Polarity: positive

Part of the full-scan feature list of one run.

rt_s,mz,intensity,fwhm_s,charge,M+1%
204,830.666,5.3e3,8,-,-
204,830.457,6.9e3,3,-,-
204,922.504,5.7e3,3,-,-
205,755.055,6.8e3,4,-,-
205,511.329,5.1e4,2,2,51
205,513.804,1.6e4,2,2,46
205,502.811,1.1e4,2,2,50
206,758.427,5.2e4,2,1,35
206,718.435,2.4e4,2,1,31
206,203.063,1.3e4,3,-,-
206,279.092,7.4e3,20,-,-
206,272.936,1.1e4,6,-,-
207,533.341,6.2e4,2,2,48
207,535.816,1.9e4,2,2,47
207,524.827,1.2e4,2,2,44
207,436.196,2.3e4,2,1,23
208,742.398,6.1e3,2,1,36
208,555.353,6.7e4,2,2,51
208,592.368,2.2e4,2,1,28
208,557.830,2.1e4,2,2,48
208,546.841,1.1e4,2,2,53
208,547.338,6.0e3,3,2,36
209,574.358,3.0e4,3,1,26
209,772.443,4.3e4,3,1,34
209,732.450,4.8e4,3,1,33
209,304.247,1.4e4,2,1,15
210,577.368,7.8e4,2,2,51
210,579.844,2.3e4,2,2,52
210,272.933,1.1e4,3,-,-
210,568.854,1.1e4,2,2,58
210,734.432,2.6e4,2,1,30
210,756.411,1.6e4,2,1,32
210,331.209,1.1e4,4,1,15
211,560.340,5.5e3,3,-,-
211,88.954,2.0e4,2,-,-
211,316.054,1.7e4,2,-,-
211,198.940,1.5e4,34,-,-
211,280.098,9.0e3,2,-,-
211,81.521,1.3e4,74,-,-
211,718.435,1.1e4,3,1,29
211,185.022,1.0e4,30,-,-
211,257.975,8.2e3,4,-,-
211,770.429,6.0e3,2,1,42
211,98.985,5.3e3,3,-,-
212,599.379,8.6e4,2,2,53
212,748.446,8.5e4,2,1,33
212,601.856,2.3e4,2,2,52
212,590.864,1.1e4,2,2,73
212,590.351,8.1e3,3,-,-
212,572.341,8.0e3,2,1,24
212,118.123,7.8e3,73,-,-
213,171.148,5.9e4,2,1,10
213,193.131,6.2e3,2,-,-
213,623.870,2.4e4,2,2,55
213,621.394,8.1e4,2,2,54
213,612.880,8.7e3,2,2,61
213,414.598,5.5e3,2,3,74
214,231.907,6.7e3,3,-,-
214,643.406,7.9e4,2,2,57
214,645.881,2.2e4,2,2,58
214,434.949,9.4e3,2,3,63
214,634.892,8.6e3,3,2,68
214,429.272,8.4e3,2,3,69
214,436.599,6.0e3,2,3,58
215,112.979,1.3e4,107,-,-
216,665.417,7.6e4,2,2,59
216,667.895,2.2e4,2,2,57
216,449.624,1.6e4,2,3,64
216,443.948,1.1e4,2,3,60
216,451.274,9.6e3,2,3,61
216,656.903,7.2e3,2,2,61
216,740.418,6.5e3,2,1,40
216,695.881,3.8e4,2,2,71
216,714.856,1.5e4,2,2,73
216,476.907,1.2e4,3,3,84
216,706.871,1.2e4,2,2,76
216,613.342,1.2e4,2,2,58
217,687.432,7.0e4,2,2,65
217,562.357,2.3e4,3,1,24
217,464.300,2.3e4,2,3,73
217,689.907,2.1e4,2,2,59
217,458.623,1.3e4,2,3,68
217,465.950,1.2e4,2,3,70
217,272.936,1.0e4,2,-,-
217,118.066,8.5e3,6,-,-
217,678.917,7.1e3,2,2,58
217,236.168,6.0e3,5,1,19
217,452.948,5.3e3,2,3,70
217,720.723,3.6e4,3,1,6
217,149.060,1.7e4,3,1,10
217,758.408,1.1e4,3,1,32
217,726.458,8.1e3,3,1,38
217,199.130,6.1e3,2,-,-
217,295.049,5.9e3,3,-,-
218,217.104,1.1e4,3,-,-
218,540.353,9.7e3,4,1,32
218,684.431,6.0e3,4,1,32
218,558.361,3.2e4,4,1,25
218,702.440,2.9e4,4,1,32
218,522.341,1.1e4,4,1,29
218,733.453,7.1e3,3,-,-
218,709.446,6.6e4,2,2,66
218,478.975,3.0e4,2,3,66
218,711.923,2.1e4,2,2,63
218,480.625,1.5e4,2,3,67
218,574.357,1.2e4,3,1,27
218,467.623,6.7e3,2,3,60
219,473.300,1.3e4,2,3,76
219,231.907,7.0e3,14,-,-
219,482.298,7.2e3,2,3,63
219,731.458,6.3e4,2,2,71
219,493.651,4.0e4,2,3,69
219,198.185,3.2e4,205,-,-
219,495.301,2.0e4,2,3,65
219,733.935,2.0e4,2,2,98
219,487.975,1.6e4,2,3,64
219,128.951,1.5e4,216,-,-
219,184.003,1.3e4,112,-,-
219,489.626,5.4e3,2,3,71
220,272.936,1.1e4,6,-,-
220,118.122,7.2e3,8,-,-
220,753.470,6.2e4,2,2,69
220,508.327,5.1e4,2,3,78
220,509.977,2.4e4,2,3,69
220,755.948,1.9e4,2,2,70
220,502.650,1.7e4,2,3,68
220,257.979,8.6e3,13,-,-
220,497.307,5.6e3,2,3,53
220,758.422,5.4e3,2,2,62
220,504.301,5.4e3,2,3,69
221,580.346,1.2e4,2,1,28
222,775.483,5.7e4,2,2,77
222,523.000,5.6e4,2,3,74
222,740.418,3.2e4,2,1,34
222,524.653,2.6e4,2,3,80
222,777.958,1.9e4,3,2,77
222,517.326,1.4e4,2,3,91
222,511.651,8.5e3,2,3,74
222,196.171,8.3e4,206,-,-
222,718.434,8.0e3,3,1,31
222,239.966,1.2e4,100,-,-
223,537.679,6.4e4,2,3,81
223,797.495,5.3e4,2,2,77
223,539.328,2.7e4,2,3,80
223,799.974,1.7e4,2,2,75
223,532.001,1.6e4,2,3,75
223,526.322,8.0e3,2,3,86
223,142.976,2.6e4,90,-,-
224,552.353,6.9e4,2,3,73
224,819.509,4.8e4,2,2,75
224,554.001,3.0e4,2,3,78
224,821.987,1.6e4,2,2,73
224,546.675,1.5e4,2,3,83
224,540.998,7.8e3,2,3,90
224,141.000,6.3e3,68,-,-
224,732.449,3.7e4,3,1,33
224,690.438,7.5e3,2,1,34
225,567.025,6.8e4,2,3,93
225,841.523,4.1e4,2,2,86
225,568.678,3.1e4,2,3,81
225,843.998,1.5e4,2,2,82
225,556.346,1.3e4,2,1,15
225,555.672,8.8e3,2,3,70
225,754.431,3.5e4,2,1,33
225,561.352,1.4e4,2,3,88
225,337.227,1.3e4,2,1,23
225,279.092,7.3e3,8,-,-
225,581.702,7.2e4,2,3,83
225,863.533,4.2e4,2,2,82
225,583.353,3.2e4,2,3,83
225,576.026,1.4e4,2,3,110
225,866.011,1.3e4,2,2,83
226,264.121,7.1e3,3,-,-
226,596.377,8.0e4,2,3,85
226,885.546,3.7e4,2,2,81
226,598.027,3.2e4,2,3,85
226,728.418,1.6e4,2,1,34
226,590.702,1.4e4,2,3,82
226,888.024,1.2e4,2,2,81
226,913.892,1.0e4,3,1,23
226,585.025,8.0e3,2,-,-
226,761.580,5.8e3,3,3,221
227,914.092,1.4e4,2,-,-
227,914.292,1.2e4,3,-,-
227,761.745,9.1e3,3,3,137
227,914.490,7.8e3,3,-,-
227,914.689,5.4e3,3,-,-
227,611.052,7.1e4,2,3,92
227,907.559,3.5e4,2,2,85
227,612.705,3.0e4,2,3,94
227,605.376,1.3e4,2,3,102
227,910.036,1.3e4,2,2,83
227,599.695,7.8e3,2,-,-
227,257.975,7.2e3,1,-,-
227,464.036,5.6e3,2,2,45
227,464.287,5.4e3,2,-,-
228,385.147,8.8e3,2,-,-
228,158.961,7.1e3,116,-,-
228,625.727,6.9e4,2,3,97
228,929.573,3.4e4,2,2,87
